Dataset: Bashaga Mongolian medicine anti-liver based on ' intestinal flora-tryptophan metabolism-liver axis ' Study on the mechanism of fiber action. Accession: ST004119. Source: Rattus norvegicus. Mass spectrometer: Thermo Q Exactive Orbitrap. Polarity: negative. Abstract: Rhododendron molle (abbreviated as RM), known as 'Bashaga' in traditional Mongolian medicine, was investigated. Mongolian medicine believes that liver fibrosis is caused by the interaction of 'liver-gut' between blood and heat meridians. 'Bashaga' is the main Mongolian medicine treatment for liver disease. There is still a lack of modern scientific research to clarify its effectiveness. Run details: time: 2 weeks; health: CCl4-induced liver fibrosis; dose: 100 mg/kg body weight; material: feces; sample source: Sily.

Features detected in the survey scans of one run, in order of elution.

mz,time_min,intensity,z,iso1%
249.1492,6.79,2.5e5,-,-
403.2486,6.79,2.3e5,1,30
345.2100,6.79,1.9e5,-,-
215.1645,6.79,1.6e5,-,-
241.2161,6.79,1.3e5,-,-
637.2415,6.79,1.0e5,-,-
467.3130,6.79,9.1e4,-,-
425.2459,6.79,8.9e4,-,-
341.2695,6.79,6.7e4,-,-
549.2878,6.79,6.5e4,-,-
350.2363,6.79,6.5e4,-,-
421.3073,6.79,5.7e4,-,-
591.2266,6.79,4.9e4,-,-
393.2280,6.79,4.8e4,-,-
571.3292,6.79,4.4e4,-,-
603.2617,6.83,4.1e5,1,29
477.3580,6.83,4.0e5,1,35
301.2381,6.83,4.0e5,-,-
435.2747,6.83,4.0e5,1,28
877.5311,6.83,3.2e5,1,52
847.6078,6.83,2.3e5,1,58
489.1941,6.83,2.0e5,-,-
507.2532,6.83,1.7e5,-,-
542.3093,6.83,1.5e5,-,-
377.2695,6.83,1.2e5,-,-
307.1912,6.83,1.1e5,-,-
917.6861,6.83,1.1e5,1,91
441.2710,6.83,1.0e5,-,-
137.0231,6.83,9.7e4,-,-
581.1685,6.83,9.7e4,-,-
587.2888,6.83,9.3e4,-,-
671.2489,6.83,9.1e4,-,-
593.3059,6.83,8.6e4,-,-
377.2094,6.83,7.5e4,-,-
421.1899,6.83,7.2e4,-,-
584.1919,6.83,6.8e4,-,-
608.2167,6.83,6.5e4,-,-
688.2380,6.83,5.4e4,-,-
266.1030,6.86,3.8e5,-,-
557.2559,6.86,2.5e5,-,-
642.4657,6.86,2.0e5,-,-
584.3200,6.86,1.5e5,-,-
469.2956,6.86,9.8e4,-,-
759.4315,6.86,9.5e4,-,-
582.1961,6.86,8.4e4,-,-
405.1946,6.86,7.7e4,-,-
538.3141,6.86,7.3e4,-,-
602.2538,6.86,6.6e4,-,-
557.1808,6.86,6.6e4,-,-
111.9108,6.86,4.9e4,-,-
570.3271,6.86,4.6e4,-,-
122.0234,6.86,4.4e4,-,-
555.2989,6.86,3.1e4,-,-
387.2537,6.90,1.5e5,-,-
423.3113,6.90,1.3e5,-,-
533.2571,6.90,8.4e4,-,-
395.2100,6.90,7.5e4,-,-
502.2895,6.90,6.6e4,-,-
489.2851,6.90,4.2e4,-,-
663.4447,6.90,4.2e4,-,-
521.3113,6.90,3.9e4,-,-
620.1899,6.94,2.7e5,1,39
455.2470,6.94,2.7e5,-,-
584.2120,6.94,2.5e5,1,26
495.3307,6.94,2.1e5,1,37
455.2798,6.94,1.8e5,1,23
467.2466,6.94,1.2e5,-,-
299.2586,6.94,5.9e4,-,-
445.2955,6.97,3.5e5,1,34
337.1688,6.97,1.1e5,-,-
129.9745,6.97,8.4e4,-,-
611.2298,6.97,5.8e4,-,-
465.2853,6.97,4.1e4,-,-
540.3606,6.97,3.6e4,-,-
523.2397,7.01,5.2e5,1,28
877.5310,7.01,4.0e5,1,44
556.3485,7.01,2.3e5,1,36
255.8217,7.01,1.8e5,-,-
555.1764,7.01,1.8e5,-,-
490.3528,7.01,1.8e5,-,-
257.8189,7.01,1.5e5,-,-
438.2873,7.01,1.5e5,-,-
427.2848,7.01,1.2e5,-,-
606.1732,7.01,1.1e5,-,-
441.2998,7.01,1.1e5,-,-
467.3372,7.01,9.7e4,-,-
178.8330,7.01,9.7e4,-,-
899.5120,7.01,9.7e4,-,-
574.2374,7.01,9.3e4,-,-
496.2205,7.01,7.9e4,-,-
125.8718,7.01,7.7e4,-,-
221.8418,7.01,7.5e4,-,-
529.2834,7.01,6.3e4,-,-
363.2537,7.01,6.2e4,-,-
257.2119,7.01,6.0e4,-,-
297.2067,7.01,5.8e4,-,-
491.3740,7.01,5.7e4,-,-
684.1161,7.01,5.5e4,-,-
118.9255,7.01,4.7e4,-,-
119.9455,7.01,4.3e4,-,-
